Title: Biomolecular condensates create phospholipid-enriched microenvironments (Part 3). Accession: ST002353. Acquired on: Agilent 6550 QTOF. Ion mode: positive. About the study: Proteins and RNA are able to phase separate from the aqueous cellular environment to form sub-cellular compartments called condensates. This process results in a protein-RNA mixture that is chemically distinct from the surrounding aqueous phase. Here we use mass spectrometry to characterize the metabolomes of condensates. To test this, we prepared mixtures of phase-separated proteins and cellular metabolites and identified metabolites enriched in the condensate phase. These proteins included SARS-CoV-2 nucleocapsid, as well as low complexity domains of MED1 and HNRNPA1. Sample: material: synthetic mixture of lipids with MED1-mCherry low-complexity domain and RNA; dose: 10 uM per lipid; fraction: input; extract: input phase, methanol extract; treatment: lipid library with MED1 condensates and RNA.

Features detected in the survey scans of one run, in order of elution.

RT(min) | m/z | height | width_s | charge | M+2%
17.81 | 583.009 | 2.9e3 | 47 | - | -
17.81 | 275.198 | 2.2e3 | 21 | - | -
17.81 | 300.227 | 2.2e3 | 9 | - | -
17.81 | 276.159 | 2.0e3 | 16 | - | -
17.81 | 383.029 | 1.9e3 | 14 | - | -
17.83 | 429.186 | 8.0e3 | 92 | - | -
17.83 | 519.155 | 3.1e3 | 37 | - | -
17.83 | 298.243 | 2.7e3 | 33 | - | -
17.83 | 331.024 | 2.6e3 | 19 | - | -
17.85 | 485.011 | 9.6e3 | 52 | - | -
17.85 | 783.026 | 6.7e3 | 75 | - | -
17.85 | 285.108 | 3.5e3 | 73 | - | -
17.85 | 211.170 | 2.1e3 | 9 | - | -
17.85 | 312.991 | 1.9e3 | 9 | - | -
17.85 | 199.096 | 1.7e3 | 10 | - | -
17.86 | 105.996 | 1.3e4 | 79 | - | -
17.86 | 345.168 | 1.2e4 | 134 | - | -
17.86 | 323.007 | 4.9e3 | 58 | - | -
17.86 | 285.241 | 4.3e3 | 23 | - | -
17.86 | 205.045 | 2.4e3 | 10 | - | -
17.86 | 278.263 | 2.3e3 | 18 | - | -
17.86 | 401.211 | 2.1e3 | 8 | - | -
17.88 | 120.987 | 1.0e4 | 75 | - | -
17.88 | 501.006 | 8.1e3 | 69 | - | -
17.88 | 448.999 | 7.8e3 | 50 | - | -
17.88 | 374.063 | 6.6e3 | 100 | - | -
17.88 | 457.042 | 6.0e3 | 94 | - | -
17.88 | 305.249 | 4.1e3 | 10 | - | -
17.90 | 270.002 | 2.4e4 | 58 | - | -
17.90 | 366.997 | 1.0e4 | 55 | - | -
17.90 | 413.191 | 4.2e3 | 97 | - | -
17.90 | 286.208 | 2.8e3 | 43 | - | -
17.90 | 208.168 | 2.7e3 | 34 | - | -
17.90 | 243.195 | 2.5e3 | 25 | - | -
17.90 | 405.011 | 2.4e3 | 33 | - | -
17.90 | 182.969 | 2.1e3 | 8 | - | -
17.90 | 319.153 | 1.9e3 | 6 | - | -
17.91 | 360.047 | 1.5e4 | 112 | - | -
17.91 | 310.236 | 6.1e3 | 10 | - | -
17.91 | 479.163 | 3.3e3 | 67 | - | -
